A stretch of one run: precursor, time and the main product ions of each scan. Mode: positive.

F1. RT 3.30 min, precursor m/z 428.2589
```text
87.045 5%
89.061 41%
90.066 5%
102.070 9%
117.088 3%
118.097 3%
131.071 4%
133.086 100%
134.090 6%
146.098 4%
155.103 9%
164.916 3%
168.108 3%
175.096 4%
177.112 46%
199.124 7%
219.080 4%
219.132 8%
221.136 16%
243.152 4%
421.758 3%
422.254 9%
```

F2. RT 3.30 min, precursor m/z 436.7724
```text
87.047 8%
89.060 37%
133.087 100%
134.086 6%
177.112 54%
178.117 6%
199.126 8%
221.138 16%
222.141 4%
243.152 11%
265.163 7%
283.180 6%
309.191 5%
316.181 4%
327.202 4%
353.221 8%
391.929 4%
397.249 6%
415.254 4%
428.261 19%
428.761 8%
436.776 6%
```

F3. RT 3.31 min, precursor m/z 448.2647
```text
89.060 75%
131.070 11%
133.086 88%
166.090 16%
177.111 36%
188.098 14%
193.050 16%
199.121 10%
207.128 9%
221.137 24%
232.131 9%
254.141 18%
265.163 13%
266.159 9%
417.234 9%
428.763 26%
436.776 11%
437.279 12%
439.254 100%
439.752 38%
440.757 11%
448.260 19%
```

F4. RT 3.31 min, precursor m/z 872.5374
```text
89.063 6%
133.085 11%
134.088 3%
177.111 4%
203.110 3%
228.121 6%
274.097 4%
313.839 4%
327.199 5%
357.126 4%
388.222 5%
417.952 3%
566.131 3%
666.897 4%
764.107 3%
789.934 5%
809.173 4%
845.263 8%
855.492 5%
855.533 7%
856.503 4%
872.543 100%
```

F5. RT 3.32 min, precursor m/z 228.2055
```text
111.987 3%
149.061 22%
157.139 13%
183.147 100%
187.096 13%
195.133 9%
228.207 45%
```

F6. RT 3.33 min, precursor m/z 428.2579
```text
89.065 25%
133.085 87%
142.938 22%
147.106 19%
161.121 25%
191.122 20%
193.050 100%
205.141 38%
205.160 22%
237.079 94%
251.965 30%
262.134 37%
287.174 29%
308.207 20%
314.145 48%
327.899 18%
351.235 20%
367.195 17%
369.238 19%
393.184 20%
409.275 21%
413.164 22%
```

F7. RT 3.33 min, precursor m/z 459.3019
```text
89.062 64%
130.086 12%
133.087 100%
134.087 11%
155.100 10%
177.112 65%
188.114 10%
210.097 8%
210.116 8%
221.135 17%
239.151 17%
243.150 27%
265.165 18%
309.186 10%
353.220 19%
392.748 9%
397.239 15%
415.288 8%
428.228 10%
441.260 11%
457.229 40%
457.735 16%
```

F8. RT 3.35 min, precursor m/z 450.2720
```text
80.054 10%
89.062 51%
113.060 9%
130.084 6%
133.087 100%
134.089 12%
177.111 92%
178.112 7%
193.052 33%
194.052 6%
199.123 19%
221.140 26%
237.075 16%
243.154 14%
265.171 11%
309.191 7%
325.117 6%
431.193 19%
431.294 6%
432.191 9%
448.257 8%
450.272 46%
```

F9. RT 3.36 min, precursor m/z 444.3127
```text
103.040 60%
103.075 33%
104.078 22%
147.101 28%
151.074 22%
191.127 37%
193.055 18%
206.123 20%
207.131 16%
209.143 19%
221.145 21%
249.165 30%
263.188 21%
307.216 19%
325.239 16%
367.222 17%
369.201 18%
411.180 25%
427.288 100%
428.287 18%
442.317 31%
444.311 47%
```

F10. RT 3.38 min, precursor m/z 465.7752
```text
89.058 41%
97.057 50%
103.041 81%
129.034 40%
133.085 87%
191.099 41%
192.081 38%
193.071 36%
199.120 57%
221.140 40%
231.078 39%
235.117 43%
243.145 44%
252.160 38%
310.190 54%
339.714 39%
422.208 45%
450.270 68%
458.803 41%
463.239 83%
463.265 100%
464.241 43%
```

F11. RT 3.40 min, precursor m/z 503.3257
```text
89.064 78%
109.061 34%
124.079 33%
133.089 100%
134.087 37%
195.118 35%
221.144 43%
221.163 43%
354.216 28%
361.153 31%
374.194 28%
376.193 33%
382.002 35%
457.937 32%
458.725 27%
460.282 35%
485.284 35%
494.769 42%
494.820 62%
495.815 34%
496.308 36%
501.258 81%
```

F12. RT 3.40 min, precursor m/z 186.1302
```text
86.096 22%
99.064 17%
99.972 24%
102.036 24%
127.093 14%
132.983 16%
141.055 28%
144.092 51%
145.088 28%
145.106 74%
146.105 20%
152.911 5%
163.118 31%
186.130 100%
```

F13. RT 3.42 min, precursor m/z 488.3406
```text
89.060 71%
103.041 91%
133.087 71%
134.088 24%
147.066 26%
155.105 19%
177.115 43%
178.110 27%
191.132 22%
199.129 24%
207.113 24%
239.155 19%
259.157 24%
305.159 19%
441.265 32%
471.309 75%
472.299 31%
475.213 22%
479.780 28%
480.809 29%
486.326 25%
488.344 100%
```

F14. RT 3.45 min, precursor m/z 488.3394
```text
79.068 20%
103.039 30%
103.073 18%
133.086 32%
179.126 25%
191.104 20%
191.128 33%
206.117 32%
235.150 20%
237.079 31%
247.963 19%
279.180 19%
333.062 28%
336.040 21%
363.154 19%
407.986 20%
441.261 22%
449.072 20%
471.323 34%
481.305 25%
486.232 24%
488.345 100%
```

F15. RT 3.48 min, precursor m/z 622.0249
```text
92.048 5%
155.987 4%
228.917 5%
231.118 5%
247.931 6%
267.939 11%
269.996 4%
285.965 5%
288.806 5%
291.935 5%
309.948 6%
311.082 36%
331.957 9%
393.968 6%
396.009 6%
413.975 9%
532.092 5%
540.008 14%
558.025 5%
585.221 6%
619.756 5%
622.029 100%
```

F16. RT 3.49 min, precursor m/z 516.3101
```text
88.068 24%
89.060 50%
89.076 17%
113.060 18%
133.085 100%
155.099 27%
161.066 27%
177.111 67%
193.052 43%
200.011 24%
235.154 20%
237.077 38%
264.144 23%
311.204 19%
321.136 17%
324.700 20%
416.250 18%
419.240 24%
427.258 17%
444.217 19%
481.259 22%
488.886 18%
```

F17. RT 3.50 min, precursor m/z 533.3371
```text
89.062 65%
103.041 64%
133.088 100%
147.065 42%
147.100 22%
177.113 40%
193.051 54%
221.144 44%
235.115 21%
237.076 37%
243.156 23%
249.169 23%
309.191 19%
325.126 20%
331.181 21%
495.219 21%
515.340 31%
516.346 23%
519.244 91%
523.300 26%
524.820 19%
525.330 22%
```

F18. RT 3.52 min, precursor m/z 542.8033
```text
90.065 14%
103.039 100%
124.078 14%
133.087 71%
147.066 12%
148.068 16%
175.098 19%
183.021 14%
221.138 32%
237.144 14%
243.149 12%
253.156 12%
254.147 19%
265.167 29%
281.174 12%
349.187 17%
395.225 13%
472.829 12%
510.000 14%
529.322 16%
540.335 12%
541.227 69%
```

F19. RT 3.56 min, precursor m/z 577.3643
```text
87.044 19%
89.062 60%
103.040 55%
104.044 16%
131.075 19%
133.085 100%
166.079 21%
177.111 94%
189.115 15%
191.093 23%
193.051 15%
221.139 19%
235.124 43%
237.078 46%
259.155 19%
281.104 29%
309.191 15%
554.331 17%
559.384 15%
563.254 17%
575.840 18%
577.365 32%
```

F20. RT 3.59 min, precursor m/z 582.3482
```text
89.060 17%
103.039 26%
133.086 100%
147.059 21%
177.110 85%
199.127 18%
221.140 59%
228.124 26%
249.089 16%
265.163 28%
282.161 15%
289.156 18%
307.180 16%
353.217 15%
395.147 20%
405.745 20%
428.265 20%
524.269 15%
536.055 17%
563.265 24%
571.302 16%
575.857 22%
```

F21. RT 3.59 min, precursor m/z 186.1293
```text
95.034 16%
108.055 22%
117.978 14%
127.095 42%
128.099 11%
128.949 31%
143.087 10%
144.093 28%
145.101 35%
146.106 21%
163.112 75%
165.118 4%
186.129 100%
```

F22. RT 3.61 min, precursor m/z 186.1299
```text
125.052 20%
127.096 19%
145.106 29%
146.107 47%
163.116 80%
186.132 100%
```

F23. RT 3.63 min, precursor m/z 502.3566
```text
101.073 23%
103.078 16%
133.086 11%
147.105 20%
204.133 14%
207.150 11%
209.082 11%
209.136 12%
217.112 12%
303.118 11%
306.152 10%
327.194 10%
351.234 12%
385.215 14%
427.287 12%
459.028 12%
470.238 11%
485.309 24%
485.340 37%
486.335 11%
500.344 17%
502.351 100%
```

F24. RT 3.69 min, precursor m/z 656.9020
```text
89.059 22%
103.041 79%
133.089 39%
147.070 54%
177.111 100%
206.078 26%
207.127 17%
221.140 18%
223.157 16%
265.093 17%
295.138 20%
305.180 19%
328.197 16%
362.812 17%
431.089 22%
436.982 15%
503.294 20%
520.221 18%
534.190 16%
537.657 22%
639.370 18%
652.289 16%
```

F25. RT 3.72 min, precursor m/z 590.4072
```text
130.086 13%
133.090 8%
147.103 31%
165.110 10%
193.059 12%
241.119 11%
260.092 9%
262.119 10%
264.212 10%
270.927 9%
292.847 11%
293.193 16%
303.106 11%
336.046 13%
490.291 8%
515.351 10%
543.337 14%
573.392 19%
575.394 9%
577.408 10%
588.404 12%
590.410 100%
```

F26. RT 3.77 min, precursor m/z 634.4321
```text
89.047 7%
133.087 12%
143.106 7%
147.108 11%
227.068 7%
237.107 7%
286.998 10%
307.217 7%
325.216 7%
339.948 7%
389.196 8%
391.194 7%
431.688 7%
452.243 8%
462.096 7%
517.229 7%
522.262 11%
598.036 7%
617.418 10%
618.421 10%
627.861 8%
634.437 100%
```

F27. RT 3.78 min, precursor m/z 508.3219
```text
89.061 61%
102.070 14%
103.040 13%
124.080 10%
131.072 8%
133.087 100%
134.089 8%
155.099 27%
168.110 16%
175.096 8%
177.113 84%
178.112 7%
198.126 6%
199.124 40%
221.140 30%
243.153 8%
265.164 13%
309.191 6%
327.201 8%
353.213 10%
459.268 5%
505.308 6%
```

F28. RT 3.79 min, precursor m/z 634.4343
```text
117.061 12%
177.109 10%
191.122 10%
219.123 9%
239.146 9%
249.165 8%
250.181 10%
353.246 10%
395.269 8%
471.254 9%
541.627 12%
549.947 9%
586.696 9%
610.086 8%
617.412 14%
618.411 9%
619.427 8%
621.367 9%
631.351 11%
632.382 10%
632.438 11%
634.434 100%
```

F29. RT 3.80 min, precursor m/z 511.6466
```text
89.061 43%
90.062 15%
99.080 11%
124.082 12%
133.087 100%
147.065 15%
155.099 16%
175.097 13%
177.111 81%
178.117 19%
199.120 11%
210.116 15%
215.126 11%
221.136 29%
232.135 12%
239.121 11%
265.161 11%
333.188 11%
443.184 13%
459.301 11%
497.320 15%
501.965 12%
```

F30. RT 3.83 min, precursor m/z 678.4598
```text
103.075 9%
133.082 13%
170.079 8%
174.051 10%
182.053 8%
185.061 12%
191.122 9%
235.157 13%
257.885 10%
263.945 8%
298.169 8%
307.213 16%
311.216 8%
330.215 11%
379.142 11%
459.314 9%
496.252 8%
570.739 12%
576.204 9%
655.069 10%
661.435 30%
678.460 100%
```

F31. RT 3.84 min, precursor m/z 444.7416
```text
89.061 33%
97.066 14%
102.070 22%
131.068 15%
133.083 19%
138.904 18%
149.024 60%
161.117 14%
193.051 100%
194.049 30%
195.059 17%
203.129 21%
237.074 38%
281.112 19%
338.025 14%
343.143 15%
355.726 17%
369.151 14%
379.853 15%
399.192 16%
425.265 14%
443.191 17%
```

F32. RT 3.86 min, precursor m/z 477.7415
```text
89.062 11%
133.086 30%
134.087 11%
149.022 25%
150.026 7%
165.036 7%
176.074 9%
193.049 100%
194.053 18%
228.126 9%
237.076 46%
254.145 8%
277.150 12%
369.155 9%
408.223 6%
415.014 6%
435.760 7%
447.244 7%
458.269 6%
466.760 7%
469.763 7%
477.744 17%
```

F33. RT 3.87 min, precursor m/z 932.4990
```text
193.047 30%
193.104 9%
194.058 9%
221.118 5%
228.127 8%
237.074 32%
238.081 5%
275.087 5%
287.123 5%
468.259 5%
587.003 8%
605.038 5%
616.348 5%
686.748 5%
814.049 5%
818.200 6%
829.985 7%
848.942 8%
858.537 7%
861.255 5%
915.481 10%
932.503 100%
```

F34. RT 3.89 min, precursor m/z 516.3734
```text
103.041 9%
144.076 12%
161.119 27%
172.125 11%
196.107 11%
205.154 11%
209.978 9%
233.140 9%
235.152 10%
251.126 9%
258.167 12%
263.187 12%
337.220 8%
367.033 10%
390.707 10%
469.311 9%
470.249 10%
499.351 56%
500.342 21%
511.274 13%
513.317 11%
516.378 100%
```

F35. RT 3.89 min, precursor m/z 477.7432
```text
89.048 10%
89.065 8%
172.088 8%
177.111 15%
192.100 8%
193.050 100%
193.084 8%
194.055 23%
207.102 7%
218.082 9%
221.112 8%
237.073 8%
237.133 7%
255.086 12%
281.103 10%
288.267 10%
328.675 10%
371.231 7%
389.993 8%
461.243 7%
475.305 8%
477.747 9%
```

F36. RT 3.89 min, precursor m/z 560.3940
```text
87.047 22%
101.068 20%
103.039 33%
116.081 21%
131.072 21%
131.104 16%
133.089 86%
161.121 17%
177.109 46%
205.143 47%
213.136 22%
219.127 19%
301.014 17%
307.186 20%
382.046 19%
454.735 16%
472.186 20%
543.282 17%
543.380 54%
554.633 23%
558.684 19%
560.396 100%
```

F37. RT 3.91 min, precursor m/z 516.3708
```text
89.062 32%
103.078 24%
127.146 23%
133.083 21%
145.088 23%
149.067 19%
173.100 20%
177.112 19%
186.067 23%
193.052 100%
194.058 18%
199.119 27%
213.142 20%
259.269 19%
301.080 23%
313.130 22%
337.111 18%
480.715 19%
499.354 79%
500.342 23%
510.779 21%
516.369 73%
```

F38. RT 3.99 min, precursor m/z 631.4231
```text
83.050 27%
87.044 30%
103.040 56%
103.077 53%
103.093 36%
133.086 100%
147.102 67%
177.116 77%
205.142 44%
249.191 27%
251.171 29%
264.194 36%
272.056 29%
277.198 49%
295.174 32%
512.792 33%
515.785 36%
533.898 28%
553.094 30%
587.766 30%
628.036 42%
631.420 73%
```

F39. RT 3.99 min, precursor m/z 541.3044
```text
147.063 12%
149.026 13%
174.073 13%
177.110 29%
178.115 15%
193.049 100%
195.055 13%
218.094 14%
219.071 12%
237.080 16%
281.200 13%
284.125 18%
351.142 15%
355.252 14%
370.157 13%
396.192 13%
397.347 14%
453.139 12%
496.793 14%
529.779 14%
533.291 13%
538.303 14%
```

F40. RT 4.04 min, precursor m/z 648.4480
```text
101.060 14%
133.090 22%
221.141 15%
235.164 23%
240.128 18%
247.150 16%
297.191 17%
315.197 20%
327.212 16%
349.096 22%
387.934 15%
443.319 19%
471.185 16%
583.905 14%
591.127 18%
607.345 21%
611.167 16%
630.412 15%
631.414 16%
632.428 16%
646.446 22%
648.454 100%
```

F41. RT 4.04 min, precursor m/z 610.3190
```text
87.046 6%
87.065 5%
89.058 8%
133.086 17%
149.022 10%
188.106 6%
193.051 100%
221.146 7%
235.088 6%
237.079 31%
265.163 6%
266.170 5%
281.105 8%
318.214 6%
394.345 5%
437.009 6%
569.320 5%
601.312 6%
607.353 8%
607.849 6%
608.352 11%
610.326 13%
```

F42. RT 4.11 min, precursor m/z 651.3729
```text
103.075 37%
133.088 51%
193.047 100%
204.078 34%
237.078 96%
238.078 58%
263.088 59%
280.146 29%
295.170 29%
301.179 33%
309.188 29%
325.117 35%
326.123 30%
345.230 28%
350.160 41%
369.160 36%
372.270 29%
573.352 32%
620.805 38%
643.362 46%
647.714 49%
648.432 37%
```

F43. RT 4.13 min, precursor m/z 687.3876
```text
131.067 16%
133.094 20%
149.027 17%
171.081 18%
177.097 17%
193.048 100%
194.054 15%
199.124 17%
237.073 25%
238.080 28%
265.166 16%
302.198 15%
325.126 22%
353.214 16%
419.001 19%
545.279 16%
563.269 16%
589.278 16%
612.442 15%
685.329 26%
685.826 28%
687.381 20%
```

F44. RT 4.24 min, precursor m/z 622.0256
```text
89.077 4%
103.038 3%
148.114 4%
177.113 5%
186.966 3%
205.144 3%
206.965 4%
227.933 7%
274.943 4%
289.942 3%
292.928 4%
330.954 3%
361.194 3%
393.970 6%
414.957 3%
452.982 3%
475.989 8%
540.006 7%
593.690 4%
603.236 5%
605.558 3%
622.030 100%
```

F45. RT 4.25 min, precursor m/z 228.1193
```text
186.830 54%
186.955 17%
209.151 64%
211.102 100%
214.002 40%
```

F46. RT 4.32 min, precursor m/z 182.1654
```text
97.970 31%
101.036 22%
105.070 20%
131.973 20%
139.042 19%
140.958 13%
141.957 100%
155.001 22%
159.971 24%
165.123 11%
182.163 34%
```

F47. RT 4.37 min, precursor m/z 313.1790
```text
91.053 24%
107.091 23%
167.099 19%
185.114 14%
200.891 18%
211.236 22%
244.046 4%
250.808 11%
252.154 9%
277.180 19%
292.154 18%
295.197 18%
311.193 12%
311.227 11%
313.178 100%
```

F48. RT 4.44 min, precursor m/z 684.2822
```text
89.061 19%
90.065 8%
115.075 9%
117.092 9%
133.086 8%
177.099 18%
256.133 13%
259.157 8%
262.096 10%
265.116 10%
282.058 8%
339.144 9%
378.172 10%
380.159 9%
411.421 13%
437.249 11%
441.663 8%
495.948 11%
506.306 11%
636.113 9%
681.433 100%
682.439 60%
```

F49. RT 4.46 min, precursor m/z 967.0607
```text
110.073 5%
229.921 7%
233.133 5%
299.934 5%
329.072 5%
522.206 6%
565.178 6%
610.989 5%
638.972 4%
677.978 8%
762.197 5%
778.017 6%
861.530 5%
887.452 6%
887.762 8%
921.350 5%
922.014 100%
923.004 12%
923.047 13%
924.032 5%
942.832 5%
953.770 16%
```

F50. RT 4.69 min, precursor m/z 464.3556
```text
89.061 8%
107.088 3%
146.084 7%
156.986 4%
175.133 4%
177.107 3%
188.132 4%
190.109 7%
191.111 3%
211.167 4%
250.166 13%
270.248 5%
296.178 7%
322.055 4%
341.067 4%
403.253 3%
427.030 3%
445.257 3%
448.320 4%
450.340 4%
461.802 3%
464.356 100%
```

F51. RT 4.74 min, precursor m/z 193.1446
```text
79.056 38%
82.068 46%
83.075 92%
84.079 100%
96.106 47%
110.101 46%
121.099 43%
132.040 32%
135.052 38%
138.130 44%
138.907 43%
147.115 30%
```

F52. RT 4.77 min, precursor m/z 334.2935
```text
156.010 12%
171.109 10%
181.122 10%
183.146 10%
188.129 16%
213.128 14%
213.164 20%
229.153 16%
243.253 10%
253.156 10%
253.208 14%
257.153 12%
269.153 12%
271.200 15%
275.160 14%
287.204 19%
289.225 26%
317.220 46%
318.208 11%
332.226 11%
332.285 22%
334.294 100%
```

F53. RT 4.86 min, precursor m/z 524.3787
```text
176.954 9%
177.111 17%
178.134 10%
185.084 10%
188.104 9%
229.973 11%
243.145 13%
250.132 9%
269.189 9%
276.159 12%
294.114 14%
317.867 9%
325.124 14%
347.941 15%
353.238 12%
413.164 10%
432.327 10%
453.252 11%
490.941 16%
519.010 10%
522.399 28%
524.380 100%
```

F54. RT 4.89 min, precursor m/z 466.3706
```text
121.087 7%
140.067 6%
175.136 7%
177.121 8%
189.130 6%
210.116 10%
221.165 9%
225.184 8%
227.197 7%
231.194 7%
242.248 20%
243.121 8%
295.197 7%
315.285 6%
317.240 7%
397.341 11%
403.200 9%
413.310 15%
422.014 6%
448.318 6%
464.360 9%
466.373 100%
```

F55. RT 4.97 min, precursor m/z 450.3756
```text
121.050 1%
147.097 1%
161.117 1%
168.101 1%
171.135 1%
177.117 1%
183.174 1%
187.138 1%
212.237 21%
213.241 4%
256.260 1%
262.129 1%
300.281 1%
323.218 1%
393.186 1%
427.129 1%
430.291 1%
435.089 1%
443.285 1%
448.263 1%
448.368 1%
450.379 100%
```

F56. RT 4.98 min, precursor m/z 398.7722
```text
133.083 13%
133.967 11%
134.086 15%
135.041 21%
148.848 4%
190.869 16%
232.184 12%
250.853 14%
264.204 15%
290.231 12%
299.187 11%
320.133 9%
326.309 23%
338.015 14%
348.762 20%
357.165 16%
359.211 24%
374.889 9%
379.305 21%
387.779 32%
395.836 6%
398.770 100%
```

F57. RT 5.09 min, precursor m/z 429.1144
```text
146.936 5%
193.052 11%
203.159 6%
225.152 5%
237.077 5%
239.144 6%
242.160 8%
247.165 6%
271.202 5%
277.160 7%
281.101 5%
296.693 5%
298.075 6%
341.063 13%
342.067 7%
359.072 5%
362.285 6%
385.093 34%
386.090 13%
403.110 6%
411.248 5%
429.117 100%
```

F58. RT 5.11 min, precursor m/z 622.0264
```text
89.057 3%
103.075 3%
133.086 6%
137.102 3%
161.121 4%
177.113 5%
193.053 3%
204.073 3%
224.071 2%
253.035 3%
265.162 3%
267.955 3%
279.083 3%
285.948 3%
413.975 4%
455.983 3%
540.004 5%
565.118 3%
619.346 3%
620.386 3%
620.475 2%
622.030 100%
```

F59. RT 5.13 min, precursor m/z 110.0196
```text
97.007 81%
99.011 20%
110.021 100%
```

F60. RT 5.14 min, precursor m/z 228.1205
```text
125.098 33%
209.192 100%
```

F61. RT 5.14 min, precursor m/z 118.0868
```text
91.057 24%
118.086 100%
```

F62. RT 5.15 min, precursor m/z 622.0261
```text
89.061 9%
133.089 3%
147.105 11%
155.098 3%
177.117 3%
193.048 7%
221.149 5%
240.161 3%
242.155 4%
248.043 3%
301.179 3%
318.022 3%
395.891 3%
410.794 3%
424.142 3%
475.980 4%
477.996 7%
540.009 4%
573.594 3%
608.729 3%
619.374 4%
622.030 100%
```

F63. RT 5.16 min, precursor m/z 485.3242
```text
89.063 7%
103.076 23%
133.087 11%
169.108 8%
173.133 10%
193.044 9%
215.140 8%
217.157 8%
235.170 8%
262.108 8%
281.201 7%
283.169 7%
321.221 8%
344.035 7%
358.205 7%
388.087 11%
421.270 7%
438.756 12%
470.311 8%
482.765 7%
483.307 8%
485.328 100%
```

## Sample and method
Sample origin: Homo sapiens
MS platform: maXis
Preparation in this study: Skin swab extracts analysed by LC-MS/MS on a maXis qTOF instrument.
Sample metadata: material: skin swab extract
Project: skin swabs
Repository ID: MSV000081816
